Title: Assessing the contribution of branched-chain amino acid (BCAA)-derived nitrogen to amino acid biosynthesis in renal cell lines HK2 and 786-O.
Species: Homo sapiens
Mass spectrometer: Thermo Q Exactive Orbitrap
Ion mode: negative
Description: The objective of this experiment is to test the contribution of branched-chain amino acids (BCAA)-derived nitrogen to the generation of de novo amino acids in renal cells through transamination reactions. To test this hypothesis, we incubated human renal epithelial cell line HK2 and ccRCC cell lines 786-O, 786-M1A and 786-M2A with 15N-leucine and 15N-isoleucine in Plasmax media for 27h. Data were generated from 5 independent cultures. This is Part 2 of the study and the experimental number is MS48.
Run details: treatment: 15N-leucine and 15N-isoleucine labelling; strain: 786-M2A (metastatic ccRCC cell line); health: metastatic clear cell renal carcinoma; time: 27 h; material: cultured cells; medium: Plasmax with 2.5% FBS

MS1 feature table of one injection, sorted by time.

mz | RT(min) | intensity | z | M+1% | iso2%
249.781 | 1.09 | 8.2e4 | - | - | -
121.029 | 1.16 | 5.9e5 | - | - | -
198.864 | 1.16 | 7.7e4 | - | - | -
310.902 | 1.16 | 7.4e4 | - | - | -
76.970 | 1.18 | 1.8e5 | - | - | -
80.917 | 1.18 | 1.4e5 | - | - | -
160.849 | 1.18 | 7.3e4 | - | - | -
114.901 | 1.18 | 5.8e4 | - | - | -
85.029 | 1.20 | 2.7e5 | - | - | -
205.832 | 1.20 | 2.3e5 | - | - | -
214.832 | 1.22 | 2.9e5 | - | - | -
107.934 | 1.24 | 3.5e5 | - | - | -
216.830 | 1.29 | 9.8e4 | - | - | -
170.996 | 1.31 | 4.3e5 | - | - | -
196.866 | 1.31 | 3.2e5 | - | - | -
116.928 | 1.33 | 7.0e5 | - | - | -
121.029 | 1.33 | 6.3e5 | - | - | -
194.868 | 1.33 | 3.5e5 | - | - | -
273.127 | 1.33 | 1.9e5 | 2 | 29 | -
745.503 | 1.35 | 2.0e5 | - | - | -
465.304 | 1.35 | 1.6e5 | - | - | -
337.205 | 1.35 | 7.1e4 | - | - | -
411.089 | 1.35 | 5.8e4 | - | - | -
743.488 | 1.35 | 5.5e4 | - | - | -
421.226 | 1.37 | 7.3e5 | 1 | 24 | -
535.282 | 1.37 | 7.0e5 | 1 | 32 | -
433.140 | 1.37 | 3.9e5 | 1 | 29 | -
339.199 | 1.37 | 2.8e5 | 1 | 20 | -
353.200 | 1.37 | 2.1e5 | 1 | 26 | -
116.934 | 1.37 | 1.5e5 | - | - | -
441.252 | 1.37 | 6.2e4 | - | - | -
381.230 | 1.37 | 5.9e4 | - | - | -
297.152 | 1.40 | 7.9e5 | 1 | 19 | -
397.226 | 1.40 | 1.3e5 | - | - | -
489.277 | 1.40 | 1.1e5 | - | - | -
718.417 | 1.40 | 1.1e5 | - | - | -
327.233 | 1.40 | 8.8e4 | - | - | -
734.412 | 1.40 | 8.6e4 | - | - | -
365.163 | 1.40 | 8.1e4 | - | - | -
434.237 | 1.40 | 7.0e4 | - | - | -
417.145 | 1.40 | 5.4e4 | - | - | -
722.513 | 1.42 | 8.7e5 | 1 | 41 | 21
746.512 | 1.42 | 7.9e5 | 1 | 72 | -
281.248 | 1.42 | 7.4e5 | 1 | 18 | -
714.508 | 1.42 | 3.4e5 | 1 | 39 | -
241.056 | 1.42 | 2.3e5 | - | - | -
740.524 | 1.42 | 2.2e5 | 1 | 46 | -
166.040 | 1.42 | 2.2e5 | - | - | -
720.497 | 1.42 | 2.1e5 | 1 | 41 | -
149.009 | 1.42 | 1.5e5 | - | - | -
315.075 | 1.42 | 1.4e5 | - | - | -
738.505 | 1.42 | 1.2e5 | - | - | -
727.443 | 1.42 | 9.2e4 | - | - | -
698.513 | 1.42 | 8.8e4 | - | - | -
354.247 | 1.42 | 8.2e4 | - | - | -
291.200 | 1.42 | 7.9e4 | - | - | -
333.126 | 1.42 | 7.7e4 | - | - | -
309.280 | 1.42 | 7.1e4 | - | - | -
688.492 | 1.42 | 6.8e4 | - | - | -
329.233 | 1.42 | 6.6e4 | - | - | -
225.795 | 1.42 | 6.3e4 | - | - | -
305.248 | 1.42 | 6.3e4 | - | - | -
221.800 | 1.42 | 6.1e4 | - | - | -
691.399 | 1.42 | 5.7e4 | - | - | -
671.416 | 1.44 | 5.5e5 | 1 | 42 | 10
223.028 | 1.44 | 5.2e5 | - | - | -
687.411 | 1.44 | 4.1e5 | 1 | 38 | 12
716.523 | 1.44 | 3.3e5 | 1 | 44 | -
240.058 | 1.44 | 2.4e5 | - | - | -
314.077 | 1.44 | 2.2e5 | - | - | -
269.131 | 1.44 | 2.2e5 | 1 | 22 | -
297.243 | 1.44 | 2.0e5 | - | - | -
333.089 | 1.44 | 1.7e5 | - | - | -
509.288 | 1.44 | 1.7e5 | 1 | 24 | -
726.544 | 1.44 | 1.6e5 | 1 | 43 | -
269.248 | 1.44 | 1.6e5 | - | - | -
685.395 | 1.44 | 1.4e5 | 1 | 41 | -
449.135 | 1.44 | 1.4e5 | - | - | -
307.166 | 1.44 | 1.4e5 | - | - | -
669.401 | 1.44 | 1.3e5 | 1 | 48 | -
312.075 | 1.44 | 1.3e5 | - | - | -
257.175 | 1.44 | 1.2e5 | - | - | -
457.208 | 1.44 | 1.2e5 | - | - | -
703.405 | 1.44 | 1.1e5 | - | - | -
495.259 | 1.44 | 8.3e4 | - | - | -
253.217 | 1.44 | 8.3e4 | - | - | -
728.523 | 1.44 | 8.2e4 | - | - | -
303.232 | 1.44 | 7.5e4 | - | - | -
225.025 | 1.44 | 7.0e4 | - | - | -
345.228 | 1.44 | 7.0e4 | - | - | -
337.166 | 1.44 | 6.2e4 | - | - | -
418.129 | 1.44 | 5.7e4 | - | - | -
209.085 | 1.46 | 7.7e5 | - | - | -
125.900 | 1.46 | 5.9e5 | - | - | -
227.201 | 1.46 | 5.4e5 | 1 | 17 | -
599.358 | 1.46 | 3.9e5 | 1 | 41 | -
349.144 | 1.46 | 3.2e5 | - | - | -
277.180 | 1.46 | 3.2e5 | - | - | -
653.406 | 1.46 | 2.9e5 | 1 | 52 | -
699.496 | 1.46 | 2.6e5 | 1 | 44 | -
307.155 | 1.46 | 2.1e5 | - | - | -
447.064 | 1.46 | 2.1e5 | 1 | 39 | 24
284.223 | 1.46 | 2.0e5 | - | - | -
420.145 | 1.46 | 1.8e5 | 1 | 31 | -
700.528 | 1.46 | 1.8e5 | 1 | 70 | -
241.217 | 1.46 | 1.6e5 | - | - | -
379.154 | 1.46 | 1.4e5 | - | - | -
279.160 | 1.46 | 1.4e5 | - | - | -
299.259 | 1.46 | 1.3e5 | - | - | -
271.227 | 1.46 | 1.3e5 | - | - | -
136.863 | 1.46 | 1.2e5 | - | - | -
285.207 | 1.46 | 1.1e5 | - | - | -
337.054 | 1.46 | 1.1e5 | - | - | -
577.356 | 1.46 | 1.0e5 | - | - | -
258.153 | 1.46 | 9.7e4 | - | - | -
287.105 | 1.46 | 9.0e4 | - | - | -
328.231 | 1.46 | 8.8e4 | - | - | -
269.212 | 1.46 | 8.4e4 | - | - | -
224.027 | 1.46 | 7.0e4 | - | - | -
301.202 | 1.46 | 6.9e4 | - | - | -
730.537 | 1.46 | 6.8e4 | - | - | -
728.557 | 1.46 | 6.8e4 | 1 | 60 | -
521.082 | 1.46 | 6.6e4 | - | - | -
279.127 | 1.46 | 6.4e4 | - | - | -
225.222 | 1.46 | 6.2e4 | - | - | -
635.478 | 1.46 | 6.2e4 | - | - | -
589.338 | 1.46 | 6.1e4 | - | - | -
391.155 | 1.46 | 5.4e4 | - | - | -
309.170 | 1.48 | 7.9e5 | 1 | 20 | -
269.139 | 1.48 | 5.9e5 | 1 | 16 | -
199.170 | 1.48 | 5.9e5 | 1 | 11 | -
365.139 | 1.48 | 4.3e5 | 1 | 21 | -
132.868 | 1.48 | 4.2e5 | - | - | -
402.134 | 1.48 | 3.1e5 | 1 | 24 | -
373.045 | 1.48 | 2.8e5 | 1 | 27 | -
357.149 | 1.48 | 2.3e5 | 1 | 26 | -
134.865 | 1.48 | 2.1e5 | - | - | -
673.480 | 1.48 | 2.0e5 | 1 | 43 | -
244.137 | 1.48 | 1.7e5 | - | - | -
141.923 | 1.48 | 1.6e5 | - | - | -
262.144 | 1.48 | 1.5e5 | - | - | -
295.154 | 1.48 | 1.3e5 | - | - | -
236.105 | 1.48 | 1.3e5 | - | - | -
225.071 | 1.48 | 9.2e4 | - | - | -
298.072 | 1.48 | 8.5e4 | - | - | -
245.139 | 1.48 | 7.9e4 | - | - | -
315.254 | 1.48 | 7.9e4 | - | - | -
257.139 | 1.48 | 7.4e4 | - | - | -
643.434 | 1.48 | 7.2e4 | - | - | -
697.481 | 1.48 | 6.7e4 | - | - | -
371.065 | 1.48 | 6.2e4 | - | - | -
349.121 | 1.48 | 5.6e4 | - | - | -
554.289 | 1.50 | 3.4e5 | 1 | 32 | -
219.171 | 1.50 | 2.3e5 | - | - | -
423.238 | 1.50 | 2.0e5 | - | - | -
261.134 | 1.50 | 1.9e5 | - | - | -
671.464 | 1.50 | 1.8e5 | 1 | 43 | -
524.298 | 1.50 | 1.7e5 | - | - | -
374.139 | 1.50 | 1.5e5 | 1 | 34 | -
223.110 | 1.50 | 1.5e5 | - | - | -
645.449 | 1.50 | 1.5e5 | - | - | -
295.133 | 1.50 | 1.1e5 | - | - | -
363.160 | 1.50 | 1.1e5 | - | - | -
255.123 | 1.50 | 9.1e4 | - | - | -
467.265 | 1.50 | 8.6e4 | - | - | -
305.175 | 1.50 | 8.2e4 | - | - | -
349.084 | 1.50 | 8.0e4 | - | - | -
311.150 | 1.50 | 7.6e4 | - | - | -
381.191 | 1.50 | 7.2e4 | - | - | -
314.103 | 1.50 | 6.4e4 | - | - | -
271.118 | 1.50 | 6.2e4 | - | - | -
267.160 | 1.50 | 5.9e4 | - | - | -
213.149 | 1.50 | 5.5e4 | - | - | -
271.155 | 1.50 | 5.4e4 | - | - | -
291.042 | 1.52 | 6.1e5 | 1 | 15 | -
253.144 | 1.52 | 6.0e5 | 1 | 15 | -
552.272 | 1.52 | 5.8e5 | 1 | 33 | -
409.223 | 1.52 | 3.2e5 | - | - | -
325.165 | 1.52 | 2.4e5 | - | - | -
127.897 | 1.52 | 2.2e5 | - | - | -
735.529 | 1.52 | 1.8e5 | 1 | 61 | 23
421.240 | 1.52 | 1.8e5 | - | - | -
223.133 | 1.52 | 1.7e5 | - | - | -
209.154 | 1.52 | 1.7e5 | - | - | -
359.165 | 1.52 | 1.6e5 | 1 | 27 | -
599.321 | 1.52 | 1.4e5 | - | - | -
417.225 | 1.52 | 1.3e5 | - | - | -
415.233 | 1.52 | 1.1e5 | - | - | -
327.181 | 1.52 | 1.1e5 | - | - | -
556.304 | 1.52 | 1.0e5 | - | - | -
285.134 | 1.52 | 9.0e4 | - | - | -
273.134 | 1.52 | 8.4e4 | - | - | -
324.290 | 1.52 | 8.2e4 | - | - | -
710.425 | 1.52 | 6.9e4 | - | - | -
323.150 | 1.52 | 6.8e4 | - | - | -
195.139 | 1.52 | 6.8e4 | - | - | -
648.424 | 1.52 | 6.7e4 | - | - | -
558.319 | 1.52 | 6.4e4 | - | - | -
616.470 | 1.52 | 6.1e4 | - | - | -
427.233 | 1.55 | 8.6e5 | 1 | 24 | -
528.272 | 1.55 | 6.9e5 | 1 | 33 | -
221.154 | 1.55 | 4.5e5 | 1 | 14 | -
425.218 | 1.55 | 3.6e5 | 1 | 24 | -
443.228 | 1.55 | 3.5e5 | 1 | 34 | -
506.288 | 1.55 | 3.5e5 | 1 | 24 | -
209.094 | 1.55 | 3.3e5 | - | - | -
235.133 | 1.55 | 2.2e5 | - | - | -
211.133 | 1.55 | 1.9e5 | - | - | -
299.026 | 1.55 | 1.9e5 | - | - | -
597.304 | 1.55 | 1.8e5 | 1 | 31 | -
459.223 | 1.55 | 1.8e5 | - | - | -
307.073 | 1.55 | 1.7e5 | - | - | -
528.309 | 1.55 | 1.6e5 | - | - | -
429.079 | 1.55 | 1.6e5 | 1 | 29 | -
372.160 | 1.55 | 1.6e5 | - | - | -
530.289 | 1.55 | 1.4e5 | - | - | -
291.160 | 1.55 | 1.4e5 | - | - | -
207.138 | 1.55 | 1.3e5 | - | - | -
526.258 | 1.55 | 1.2e5 | - | - | -
247.170 | 1.55 | 1.0e5 | - | - | -
98.813 | 1.55 | 9.1e4 | - | - | -
219.186 | 1.55 | 8.6e4 | - | - | -
300.087 | 1.55 | 7.9e4 | - | - | -
449.211 | 1.55 | 7.9e4 | - | - | -
441.213 | 1.55 | 7.4e4 | - | - | -
506.324 | 1.55 | 6.5e4 | - | - | -
282.077 | 1.55 | 6.3e4 | - | - | -
397.197 | 1.55 | 5.8e4 | - | - | -
263.165 | 1.55 | 5.7e4 | - | - | -
317.160 | 1.55 | 5.4e4 | - | - | -
499.218 | 1.55 | 5.4e4 | - | - | -
526.293 | 1.57 | 5.5e5 | 1 | 33 | -
464.314 | 1.57 | 3.2e5 | 1 | 25 | -
645.283 | 1.57 | 2.9e5 | 1 | 38 | -
447.215 | 1.57 | 2.6e5 | - | - | -
633.375 | 1.57 | 2.1e5 | 1 | 39 | -
462.298 | 1.57 | 1.9e5 | - | - | -
661.278 | 1.57 | 1.5e5 | - | - | -
207.087 | 1.57 | 1.1e5 | - | - | -
530.324 | 1.57 | 1.0e5 | - | - | -
429.212 | 1.57 | 9.7e4 | - | - | -
413.217 | 1.57 | 9.3e4 | - | - | -
463.210 | 1.57 | 8.4e4 | - | - | -
247.082 | 1.57 | 7.6e4 | - | - | -
621.304 | 1.57 | 6.5e4 | - | - | -
647.344 | 1.57 | 6.4e4 | - | - | -
237.994 | 1.57 | 5.8e4 | - | - | -
502.294 | 1.59 | 2.7e5 | 1 | 23 | -
490.229 | 1.59 | 2.3e5 | - | - | -
480.309 | 1.59 | 2.1e5 | 1 | 33 | -
498.262 | 1.59 | 1.9e5 | - | - | -
568.361 | 1.59 | 1.3e5 | - | - | -
223.798 | 1.59 | 9.5e4 | - | - | -
330.171 | 1.59 | 8.6e4 | - | - | -
476.277 | 1.59 | 8.0e4 | - | - | -
410.226 | 1.59 | 7.6e4 | - | - | -
225.149 | 1.59 | 6.1e4 | - | - | -
328.155 | 1.59 | 5.8e4 | - | - | -
343.212 | 1.59 | 5.7e4 | - | - | -
478.293 | 1.61 | 8.0e5 | 1 | 25 | -
436.283 | 1.61 | 3.2e5 | 1 | 18 | -
584.357 | 1.61 | 3.0e5 | 1 | 32 | -
114.936 | 1.61 | 2.9e5 | - | - | -
127.076 | 1.61 | 1.5e5 | - | - | -
506.223 | 1.61 | 1.3e5 | - | - | -
375.157 | 1.61 | 1.3e5 | - | - | -
239.092 | 1.61 | 1.3e5 | - | - | -
195.079 | 1.61 | 1.1e5 | - | - | -
373.143 | 1.61 | 1.0e5 | - | - | -
360.258 | 1.61 | 7.6e4 | - | - | -
566.347 | 1.61 | 6.5e4 | - | - | -
435.251 | 1.61 | 6.4e4 | - | - | -
582.341 | 1.63 | 4.7e5 | 1 | 33 | -
242.176 | 1.63 | 3.9e5 | - | - | -
402.176 | 1.63 | 3.8e5 | 1 | 18 | -
329.161 | 1.63 | 3.0e5 | - | - | -
477.167 | 1.63 | 1.9e5 | 1 | 29 | -
540.330 | 1.63 | 1.8e5 | - | - | -
526.314 | 1.63 | 1.4e5 | - | - | -
285.126 | 1.63 | 1.4e5 | - | - | -
355.064 | 1.63 | 1.4e5 | - | - | -
452.278 | 1.63 | 1.2e5 | - | - | -
93.019 | 1.63 | 9.3e4 | - | - | -
275.113 | 1.63 | 8.7e4 | - | - | -
565.349 | 1.63 | 7.5e4 | - | - | -
255.102 | 1.63 | 7.2e4 | - | - | -
193.086 | 1.63 | 6.6e4 | - | - | -
195.102 | 1.63 | 6.3e4 | - | - | -
223.097 | 1.63 | 5.5e4 | - | - | -
248.973 | 1.65 | 5.4e5 | - | - | -
556.325 | 1.65 | 5.0e5 | 1 | 36 | -
475.169 | 1.65 | 1.8e5 | - | - | -
143.915 | 1.65 | 1.7e5 | - | - | -
494.325 | 1.65 | 1.6e5 | - | - | -
554.309 | 1.65 | 8.9e4 | - | - | -
209.012 | 1.65 | 8.1e4 | - | - | -
551.346 | 1.65 | 7.2e4 | - | - | -
450.262 | 1.65 | 7.1e4 | - | - | -
369.191 | 1.65 | 7.0e4 | - | - | -
351.033 | 1.65 | 6.2e4 | - | - | -
409.236 | 1.65 | 6.1e4 | - | - | -
337.906 | 1.65 | 5.9e4 | - | - | -
181.087 | 1.65 | 5.7e4 | - | - | -
129.092 | 1.67 | 6.3e5 | - | - | -
188.075 | 1.67 | 4.1e5 | - | - | -
245.096 | 1.67 | 2.6e5 | - | - | -
353.160 | 1.67 | 1.9e5 | - | - | -
238.108 | 1.67 | 1.2e5 | - | - | -
355.176 | 1.67 | 1.1e5 | - | - | -
387.166 | 1.70 | 5.3e5 | - | - | -
171.102 | 1.70 | 2.1e5 | - | - | -
403.160 | 1.70 | 2.1e5 | - | - | -
227.092 | 1.70 | 1.7e5 | - | - | -
225.007 | 1.70 | 1.4e5 | - | - | -
341.160 | 1.70 | 7.5e4 | - | - | -
198.864 | 1.70 | 7.3e4 | - | - | -
243.087 | 1.70 | 7.2e4 | - | - | -
199.097 | 1.70 | 6.6e4 | - | - | -
112.985 | 1.70 | 5.4e4 | - | - | -
197.093 | 1.72 | 2.6e5 | - | - | -
341.280 | 1.72 | 1.5e5 | - | - | -
227.129 | 1.72 | 1.4e5 | - | - | -
385.150 | 1.72 | 1.4e5 | - | - | -
315.181 | 1.72 | 1.4e5 | - | - | -
241.144 | 1.72 | 1.1e5 | - | - | -
197.081 | 1.72 | 1.0e5 | - | - | -
199.061 | 1.72 | 1.0e5 | - | - | -
154.063 | 1.72 | 9.5e4 | - | - | -
297.170 | 1.72 | 9.2e4 | - | - | -
316.139 | 1.72 | 8.4e4 | - | - | -
187.097 | 1.72 | 8.1e4 | - | - | -
273.098 | 1.72 | 7.8e4 | - | - | -
241.108 | 1.72 | 6.5e4 | - | - | -
160.043 | 1.74 | 7.0e5 | - | - | -
121.029 | 1.74 | 6.8e5 | - | - | -
103.040 | 1.74 | 4.5e5 | - | - | -
523.270 | 1.74 | 4.1e5 | - | - | -
595.328 | 1.74 | 3.3e5 | - | - | -
207.012 | 1.74 | 2.1e5 | - | - | -
345.155 | 1.74 | 2.0e5 | - | - | -
421.214 | 1.74 | 2.0e5 | - | - | -
236.092 | 1.74 | 1.8e5 | - | - | -
201.077 | 1.74 | 1.5e5 | - | - | -
215.092 | 1.74 | 1.5e5 | - | - | -
156.066 | 1.74 | 1.5e5 | - | - | -
210.052 | 1.74 | 1.3e5 | - | - | -
211.097 | 1.74 | 1.3e5 | - | - | -
226.108 | 1.74 | 1.2e5 | - | - | -
94.993 | 1.74 | 1.1e5 | - | - | -
257.103 | 1.74 | 9.4e4 | - | - | -
131.071 | 1.74 | 7.7e4 | - | - | -
229.108 | 1.74 | 7.7e4 | - | - | -
233.103 | 1.74 | 6.7e4 | - | - | -
205.064 | 1.76 | 7.7e5 | - | - | -
125.900 | 1.76 | 4.3e5 | - | - | -
138.086 | 1.76 | 3.0e5 | - | - | -
188.092 | 1.76 | 2.9e5 | - | - | -
171.066 | 1.76 | 2.7e5 | - | - | -
366.165 | 1.76 | 2.4e5 | - | - | -
267.064 | 1.76 | 2.3e5 | - | - | -
140.071 | 1.76 | 2.2e5 | - | - | -
244.118 | 1.76 | 2.1e5 | - | - | -
245.056 | 1.76 | 1.9e5 | - | - | -
136.070 | 1.76 | 1.9e5 | - | - | -
178.051 | 1.76 | 1.7e5 | - | - | -
181.070 | 1.76 | 1.4e5 | - | - | -
351.020 | 1.76 | 1.2e5 | - | - | -
451.151 | 1.76 | 1.1e5 | - | - | -
187.060 | 1.76 | 1.0e5 | - | - | -
279.070 | 1.76 | 8.7e4 | - | - | -
201.113 | 1.76 | 7.8e4 | - | - | -
173.045 | 1.76 | 7.5e4 | - | - | -
353.048 | 1.78 | 6.3e5 | - | - | -
116.928 | 1.78 | 6.1e5 | - | - | -
84.009 | 1.78 | 5.7e5 | - | - | -
268.059 | 1.78 | 5.3e5 | - | - | -
176.038 | 1.78 | 5.2e5 | - | - | -
153.071 | 1.78 | 3.7e5 | - | - | -
203.049 | 1.78 | 3.3e5 | - | - | -
189.076 | 1.78 | 2.7e5 | - | - | -
80.012 | 1.78 | 2.6e5 | - | - | -
283.007 | 1.78 | 2.2e5 | - | - | -
170.082 | 1.78 | 1.7e5 | - | - | -
311.028 | 1.78 | 1.7e5 | - | - | -
435.024 | 1.78 | 1.5e5 | - | - | -
147.030 | 1.78 | 1.5e5 | - | - | -
242.103 | 1.78 | 1.5e5 | - | - | -
223.074 | 1.78 | 1.3e5 | - | - | -
310.129 | 1.78 | 1.0e5 | - | - | -
157.050 | 1.78 | 9.2e4 | - | - | -
170.028 | 1.78 | 7.9e4 | - | - | -
180.812 | 1.80 | 1.8e5 | - | - | -
224.762 | 1.80 | 1.4e5 | - | - | -
255.087 | 1.80 | 1.1e5 | - | - | -
198.954 | 1.80 | 9.0e4 | - | - | -
126.905 | 1.80 | 8.0e4 | - | - | -
356.041 | 1.80 | 6.9e4 | - | - | -
229.071 | 1.80 | 5.7e4 | - | - | -
121.029 | 1.82 | 7.9e5 | - | - | -
146.028 | 1.82 | 1.2e5 | - | - | -
